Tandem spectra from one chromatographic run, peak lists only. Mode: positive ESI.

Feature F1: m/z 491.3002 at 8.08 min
411.344 100 | 412.348 27 | 413.346 12 | 97.064 11 | 346.808 10 | 385.148 9 | 251.961 8 | 491.300 8 | 489.387 8 | 332.212 7 | 383.195 6 | 415.343 6 | 176.977 5 | 393.339 5 | 370.084 5 | 411.411 4

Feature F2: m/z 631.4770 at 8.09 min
631.478 100 | 420.031 5 | 513.308 4 | 245.152 4 | 368.882 4 | 611.443 4 | 627.538 3 | 506.751 3 | 397.308 3 | 629.436 3 | 628.479 3 | 420.324 3 | 590.000 3 | 485.657 3 | 447.264 3 | 295.065 3 | 419.311 3 | 317.200 2 | 479.239 2 | 611.480 2 | 593.532 2 | 599.666 2 | 626.720 2 | 628.704 2 | 550.355 2 | 628.086 2 | 589.809 1

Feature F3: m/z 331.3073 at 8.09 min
99.060 100 | 313.283 95 | 141.167 77 | 173.141 60 | 125.131 59 | 127.152 52 | 117.073 50 | 255.268 48 | 216.875 45 | 207.132 43 | 263.241 37 | 329.232 36 | 264.892 33 | 95.012 22

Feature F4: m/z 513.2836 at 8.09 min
513.283 100 | 393.359 25 | 393.328 25 | 511.396 18 | 123.042 15 | 165.092 13 | 437.362 13 | 169.092 12 | 366.308 11 | 415.297 11 | 112.111 11 | 312.238 10 | 437.064 9 | 497.361 8 | 272.963 8 | 303.963 8 | 142.937 7 | 301.175 7 | 283.026 7 | 394.332 7 | 503.713 6 | 479.746 5 | 465.440 5 | 511.342 4 | 312.129 2

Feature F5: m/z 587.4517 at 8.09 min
587.449 100 | 117.088 4 | 165.095 4 | 333.243 3 | 99.045 3 | 197.139 3 | 133.087 3 | 313.308 3 | 120.077 2 | 191.127 2 | 253.161 2 | 558.325 2 | 508.367 2 | 570.724 2 | 333.161 2 | 552.402 2 | 199.132 2 | 299.136 2 | 353.299 2 | 389.366 2 | 409.354 2 | 585.399 2 | 495.283 1 | 585.475 1 | 471.729 1 | 528.345 1

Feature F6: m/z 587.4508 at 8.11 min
587.452 100 | 477.016 3 | 472.491 2 | 513.380 2 | 114.132 2 | 243.205 2 | 351.899 2 | 393.347 2 | 224.056 2 | 585.425 2 | 411.342 2 | 301.078 2 | 507.430 2 | 584.149 2 | 507.846 1 | 585.491 1 | 228.234 1 | 407.307 1 | 116.083 1

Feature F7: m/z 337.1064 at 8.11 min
270.850 100 | 214.097 83 | 173.201 38 | 279.124 26

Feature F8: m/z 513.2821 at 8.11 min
513.283 100 | 511.400 49 | 339.237 24 | 402.363 24 | 510.872 22 | 249.173 21 | 446.765 19 | 395.261 18 | 475.378 17 | 342.809 16 | 393.348 16 | 466.831 14 | 493.247 14 | 297.218 12 | 311.227 12 | 494.712 11 | 164.901 10 | 507.225 9 | 291.197 8 | 496.399 7 | 330.854 6 | 355.238 6 | 161.197 5

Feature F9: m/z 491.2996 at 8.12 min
411.345 100 | 412.351 26 | 489.365 17 | 413.315 14 | 162.134 14 | 353.281 11 | 454.360 11 | 411.406 10 | 465.972 9 | 463.781 9 | 491.293 9 | 82.944 8 | 412.413 7 | 471.367 7

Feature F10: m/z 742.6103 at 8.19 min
742.605 100 | 275.216 46 | 726.586 43 | 131.069 40 | 725.567 36 | 594.874 35 | 265.141 31 | 181.054 30 | 540.379 30 | 740.318 29 | 537.376 29 | 418.226 27 | 595.347 27 | 100.084 26 | 361.070 26 | 275.018 25 | 275.114 25 | 662.488 25 | 700.990 25 | 233.179 24 | 432.947 24 | 573.273 23 | 159.118 23 | 348.179 23 | 560.306 22 | 661.515 22 | 672.404 22 | 740.530 22

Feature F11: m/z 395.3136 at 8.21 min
395.308 100 | 337.174 20 | 148.118 19 | 256.887 19 | 393.299 18 | 393.192 14 | 372.191 13 | 303.226 9

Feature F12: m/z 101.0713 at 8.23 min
101.073 100 | 97.032 13

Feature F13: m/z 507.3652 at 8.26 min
507.366 100 | 505.357 34 | 254.823 22 | 149.096 20 | 282.150 20 | 415.320 19 | 230.146 19 | 215.067 18 | 244.040 17 | 491.742 15 | 428.844 13 | 175.111 13 | 420.795 11 | 504.260 11 | 185.115 10 | 358.889 9 | 403.143 8 | 488.930 7

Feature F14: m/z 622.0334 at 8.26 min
622.034 100 | 478.003 46 | 620.412 46 | 619.455 37 | 267.918 35 | 277.173 31 | 450.742 29 | 207.140 28 | 333.201 26 | 117.095 24 | 289.944 22 | 373.211 21 | 133.087 21 | 385.378 21 | 412.958 21 | 473.243 20 | 157.120 20 | 175.132 19 | 540.009 19 | 324.157 19 | 310.933 18 | 362.349 18 | 439.357 17 | 453.719 17 | 377.746 16 | 455.922 16 | 470.345 16 | 469.340 16

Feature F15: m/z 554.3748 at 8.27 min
554.371 100 | 177.109 10 | 543.883 9 | 155.097 7 | 552.685 6 | 536.974 6 | 344.345 5 | 417.745 5 | 156.998 5 | 377.963 5 | 386.460 5 | 271.054 5 | 523.285 5 | 552.392 5 | 221.137 4 | 544.389 4 | 543.379 4 | 528.982 4 | 342.350 4 | 421.241 4 | 516.746 4 | 285.285 4 | 527.995 4 | 305.165 4 | 551.630 4 | 416.270 4 | 335.196 4

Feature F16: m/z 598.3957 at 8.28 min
584.543 100 | 596.502 90 | 595.408 84 | 595.922 68 | 543.869 67 | 565.383 67 | 534.713 66 | 300.896 62 | 411.350 60 | 455.343 56 | 242.853 55 | 510.348 50 | 560.446 47 | 299.197 42 | 219.051 41 | 545.689 40 | 497.146 40 | 552.736 35 | 294.283 32 | 381.287 31 | 526.667 31 | 421.219 23 | 372.215 10

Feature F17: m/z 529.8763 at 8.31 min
188.106 100 | 133.085 91 | 210.118 90 | 521.375 73 | 333.182 67 | 526.288 60 | 341.333 58 | 83.061 56 | 135.100 51 | 99.135 47 | 183.213 41 | 234.074 40 | 248.844 40 | 521.876 40 | 230.986 39 | 339.285 37 | 90.975 36 | 295.936 36 | 290.162 35 | 424.808 35 | 177.115 34 | 187.151 34 | 422.255 34 | 135.117 32 | 522.371 32 | 376.205 32 | 494.395 31 | 511.764 30

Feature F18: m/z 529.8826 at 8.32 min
527.402 100 | 521.377 78 | 197.109 63 | 82.944 58 | 133.087 55 | 392.757 51 | 162.892 48 | 257.103 48 | 212.156 48 | 521.855 46 | 131.071 46 | 179.062 44 | 345.762 44 | 217.044 40 | 89.060 40 | 227.139 39 | 509.119 39 | 118.097 38 | 111.117 36 | 481.266 35 | 415.243 34 | 241.038 34 | 254.306 34 | 529.882 34 | 199.100 32 | 420.237 31 | 253.292 31 | 309.189 31

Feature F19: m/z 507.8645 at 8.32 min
89.061 100 | 437.236 77 | 254.143 74 | 83.023 69 | 110.067 60 | 265.177 60 | 373.710 52 | 261.990 45 | 232.134 43 | 492.390 43 | 422.200 42 | 481.259 42 | 235.102 41 | 373.213 41 | 471.318 39 | 499.866 39 | 444.301 38 | 505.390 38 | 505.415 38 | 402.291 37 | 177.116 36 | 219.123 36 | 473.307 35 | 393.221 35 | 420.826 33 | 464.519 33 | 333.189 33 | 283.172 32

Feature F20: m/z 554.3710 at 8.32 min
537.999 100 | 411.302 60 | 115.963 55 | 380.771 51 | 554.367 49 | 221.098 45 | 309.198 45 | 545.942 40 | 452.938 39 | 117.962 38 | 271.084 37 | 279.230 37 | 551.497 37 | 89.056 36 | 433.924 35 | 551.306 35 | 270.063 35 | 521.413 35 | 351.326 34 | 134.071 33 | 246.920 33 | 334.185 32 | 551.692 32 | 372.105 31 | 511.308 31 | 358.224 28 | 381.317 25 | 434.776 23

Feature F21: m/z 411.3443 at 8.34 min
411.344 100 | 301.135 1 | 350.200 1

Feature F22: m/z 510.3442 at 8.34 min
510.345 100 | 499.861 10 | 98.100 7 | 433.383 6 | 351.214 6 | 450.691 6 | 507.340 6 | 144.078 5 | 397.792 5 | 81.069 5 | 121.101 5 | 211.241 5 | 383.307 4 | 333.186 4 | 499.358 4 | 449.376 4 | 168.149 4 | 254.282 4 | 90.063 4 | 367.310 4 | 403.238 3 | 479.237 3 | 438.248 3 | 507.876 3 | 294.141 3 | 254.054 3 | 166.105 3 | 469.966 3

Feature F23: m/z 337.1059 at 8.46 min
337.103 100 | 195.124 26 | 294.910 15 | 295.975 14 | 167.143 12 | 182.878 3

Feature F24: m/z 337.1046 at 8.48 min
337.108 100 | 153.024 22 | 185.058 21 | 335.200 19 | 335.272 17 | 202.876 7

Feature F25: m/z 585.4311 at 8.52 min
485.343 100 | 585.437 69 | 443.336 38 | 553.404 15 | 486.343 14 | 582.401 9 | 444.334 9 | 286.813 9 | 95.048 8 | 485.417 8 | 190.899 7 | 554.420 7 | 563.484 7 | 567.406 7 | 439.328 7 | 197.067 6 | 228.260 6 | 583.511 6 | 583.407 6 | 583.465 6 | 239.241 6 | 293.183 6 | 337.098 5 | 347.192 5 | 522.723 5 | 261.130 5 | 342.774 5 | 79.991 5

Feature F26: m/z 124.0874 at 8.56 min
124.087 100 | 123.092 12 | 124.037 6 | 124.125 3

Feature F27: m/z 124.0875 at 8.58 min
124.087 100 | 123.092 12 | 124.041 4 | 123.115 1

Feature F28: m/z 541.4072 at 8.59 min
441.318 100 | 442.330 49 | 399.304 29 | 541.415 27 | 509.393 22 | 370.322 19 | 240.883 17 | 206.887 16 | 187.147 16 | 516.358 15 | 510.396 14 | 539.455 14 | 125.095 14 | 504.968 14 | 495.789 13 | 474.762 13 | 127.148 13 | 180.018 12 | 447.418 12 | 487.422 12 | 536.992 12 | 257.102 12 | 286.812 11 | 327.234 11 | 383.284 11 | 464.418 10 | 453.308 10 | 507.112 10

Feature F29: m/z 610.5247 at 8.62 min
593.504 100 | 610.527 99 | 285.280 66 | 594.504 60 | 170.210 38 | 424.304 37 | 133.083 36 | 607.372 36 | 115.077 35 | 567.341 34 | 366.989 33 | 355.071 31 | 227.243 30 | 249.984 29 | 309.228 29 | 286.276 29 | 301.179 28 | 239.155 27 | 177.107 26 | 371.097 25 | 418.997 25 | 571.343 24 | 607.463 23 | 469.391 22 | 325.288 22 | 327.216 22 | 540.723 21 | 271.121 20

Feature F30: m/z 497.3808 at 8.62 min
397.291 100 | 497.378 78 | 355.286 36 | 398.287 26 | 213.072 12 | 466.344 12 | 479.369 11 | 312.193 10 | 214.079 9 | 110.032 9 | 184.071 8 | 465.365 8 | 142.936 8 | 444.702 8 | 337.108 8 | 191.903 7 | 399.305 7 | 284.804 7 | 316.081 7 | 169.040 6 | 478.697 6 | 328.831 5 | 354.238 5 | 281.133 5 | 409.437 4 | 474.926 4

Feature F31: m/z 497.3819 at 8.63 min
497.378 100 | 397.291 80 | 355.280 43 | 398.289 29 | 284.812 14 | 302.828 11 | 282.816 10 | 199.053 10 | 397.352 10 | 154.057 9 | 399.314 8 | 169.047 8 | 477.352 8 | 158.957 8 | 495.209 7 | 331.720 7 | 170.997 7 | 156.980 6 | 430.762 6 | 352.780 6 | 479.431 6 | 494.985 6 | 294.259 6 | 286.837 6 | 495.396 6 | 446.735 5 | 478.966 5 | 479.390 4

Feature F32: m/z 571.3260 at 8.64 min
571.323 100 | 451.386 14 | 452.384 11 | 268.268 9 | 386.963 7 | 307.115 7 | 230.872 7 | 458.786 7 | 283.280 7 | 252.260 6 | 569.282 6 | 540.484 6 | 265.112 6 | 369.305 5 | 451.457 5 | 393.342 5 | 248.098 5 | 261.108 5 | 541.424 5 | 565.963 5 | 322.815 5 | 471.212 5 | 533.654 5 | 305.149 4 | 311.313 4 | 284.111 4 | 569.452 4 | 271.185 4

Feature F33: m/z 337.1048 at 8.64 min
337.105 100 | 275.279 10 | 167.068 7 | 267.107 7 | 311.885 7 | 295.866 6 | 256.155 3

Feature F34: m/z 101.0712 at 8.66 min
101.073 100 | 98.009 34

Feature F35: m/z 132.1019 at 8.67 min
132.104 100 | 86.097 36 | 111.023 13 | 116.974 12 | 115.961 11 | 124.963 9

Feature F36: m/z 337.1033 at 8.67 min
337.106 100 | 100.075 19 | 125.026 11 | 135.003 10 | 111.080 10 | 210.927 10 | 124.073 8 | 321.160 7 | 321.309 6 | 132.133 1

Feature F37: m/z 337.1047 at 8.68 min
337.106 100 | 335.219 22 | 296.231 13 | 335.259 11 | 303.308 6 | 299.043 2

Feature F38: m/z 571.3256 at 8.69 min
571.325 100 | 451.377 35 | 190.901 33 | 229.925 30 | 317.173 27 | 569.461 25 | 385.738 24 | 282.288 22 | 306.848 20 | 495.907 18 | 311.331 17 | 396.769 17 | 569.388 16 | 233.075 16 | 424.793 16 | 372.006 15 | 545.964 15 | 452.397 12 | 566.565 8 | 340.081 5

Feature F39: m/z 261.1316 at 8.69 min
261.135 100 | 254.904 13 | 173.670 3

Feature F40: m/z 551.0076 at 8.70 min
469.390 100 | 296.277 36 | 537.996 31 | 282.286 27 | 470.411 26 | 436.785 25 | 451.379 25 | 470.376 23 | 537.003 22 | 481.009 21 | 297.932 21 | 197.240 17 | 492.105 17 | 533.542 17 | 288.004 17 | 281.290 16 | 371.368 16 | 545.963 16 | 187.219 15 | 459.341 15 | 454.444 14 | 526.935 14 | 95.011 14 | 251.204 13 | 471.393 11 | 528.974 9 | 383.892 8

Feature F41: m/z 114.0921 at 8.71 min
114.090 100 | 85.103 12

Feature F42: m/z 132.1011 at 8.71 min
132.100 100 | 114.984 32 | 117.964 32 | 86.092 31 | 120.026 30 | 115.960 23

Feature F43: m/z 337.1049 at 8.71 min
337.106 100 | 115.092 9 | 277.875 8 | 244.082 7 | 252.132 7 | 335.307 6 | 193.121 4

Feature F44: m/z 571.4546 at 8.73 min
571.456 100 | 226.925 7 | 503.742 7 | 296.865 6 | 233.138 6 | 117.090 6 | 255.163 5 | 568.355 5 | 402.958 5 | 237.116 4 | 492.427 4 | 452.386 4 | 240.831 4 | 460.848 4 | 322.867 4 | 569.406 4 | 441.301 4 | 451.375 4 | 501.948 4 | 495.961 3 | 529.461 3 | 283.297 3 | 524.786 3 | 568.570 3 | 395.192 1

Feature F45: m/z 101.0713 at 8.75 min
101.071 100 | 100.076 11 | 101.158 3

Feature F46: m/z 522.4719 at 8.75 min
313.308 100 | 505.437 90 | 190.903 90 | 506.457 50 | 255.272 49 | 191.905 40 | 117.091 40 | 175.127 30 | 314.320 29 | 192.899 28 | 522.478 26 | 80.949 25 | 300.072 24 | 314.818 23 | 269.284 22 | 97.061 22 | 208.911 22 | 210.919 22 | 233.080 22 | 519.317 22 | 226.921 21 | 314.382 21 | 376.830 21 | 430.402 21 | 162.905 20 | 365.133 19 | 359.205 19 | 363.954 19

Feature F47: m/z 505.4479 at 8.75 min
313.313 100 | 255.268 57 | 469.799 40 | 193.115 39 | 485.003 35 | 139.145 32 | 99.079 31 | 318.962 30 | 117.091 29 | 197.226 28 | 99.121 26 | 125.096 26 | 199.110 25 | 251.189 25 | 314.316 25 | 481.822 24 | 255.316 24 | 274.802 23 | 239.158 23 | 469.360 21 | 233.172 21 | 492.444 21 | 503.365 20 | 193.135 19 | 489.356 19 | 291.221 19 | 350.721 19 | 498.811 18

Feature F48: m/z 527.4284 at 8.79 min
527.429 100 | 190.896 18 | 525.411 14 | 150.057 6 | 127.151 5 | 198.230 5 | 216.249 5 | 261.153 4 | 507.999 4 | 191.905 3 | 456.968 3 | 508.300 3 | 491.445 3 | 343.338 3 | 402.146 3 | 497.409 3 | 525.321 2 | 489.295 2 | 509.499 2 | 525.048 2 | 357.772 2 | 208.895 2 | 342.791 2 | 519.650 2 | 262.851 2 | 345.276 2 | 432.837 1 | 193.912 1

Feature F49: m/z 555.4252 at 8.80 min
455.335 100 | 555.419 81 | 553.421 75 | 413.315 29 | 158.967 29 | 553.383 28 | 541.486 21 | 123.091 20 | 211.149 19 | 524.392 17 | 184.892 16 | 457.350 16 | 367.346 14 | 357.201 14 | 455.067 14 | 199.059 13 | 239.248 12 | 342.770 12 | 313.196 10 | 445.741 10 | 537.410 8 | 297.198 7 | 268.303 6 | 216.090 6

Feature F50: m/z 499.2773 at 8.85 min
499.274 100 | 432.883 15 | 158.964 15 | 182.915 12 | 237.951 12 | 497.261 12 | 208.912 12 | 431.743 12 | 284.813 10 | 497.332 10 | 429.089 9 | 425.243 9 | 303.826 9 | 404.759 9 | 377.268 8 | 366.176 7 | 111.084 6 | 162.902 6 | 429.130 4

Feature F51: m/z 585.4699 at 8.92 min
585.472 100 | 583.455 5 | 583.501 5 | 566.496 3 | 82.943 3 | 508.444 3 | 543.042 3 | 190.899 2 | 213.011 2 | 583.326 2 | 515.980 2 | 329.299 2 | 414.424 2 | 273.095 2 | 534.315 2 | 582.521 2 | 558.037 1 | 582.923 1 | 214.137 1

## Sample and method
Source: Homo sapiens
Instrument: maXis
Preparation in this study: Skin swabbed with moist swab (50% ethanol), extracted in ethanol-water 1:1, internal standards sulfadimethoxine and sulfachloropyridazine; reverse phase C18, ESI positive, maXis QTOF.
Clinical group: healthy
Material: facial skin swab
Extract: ethanol-water 1:1
Method: C18 reverse phase, ESI positive, maXis
Title: Shiseido skin samples
Accession: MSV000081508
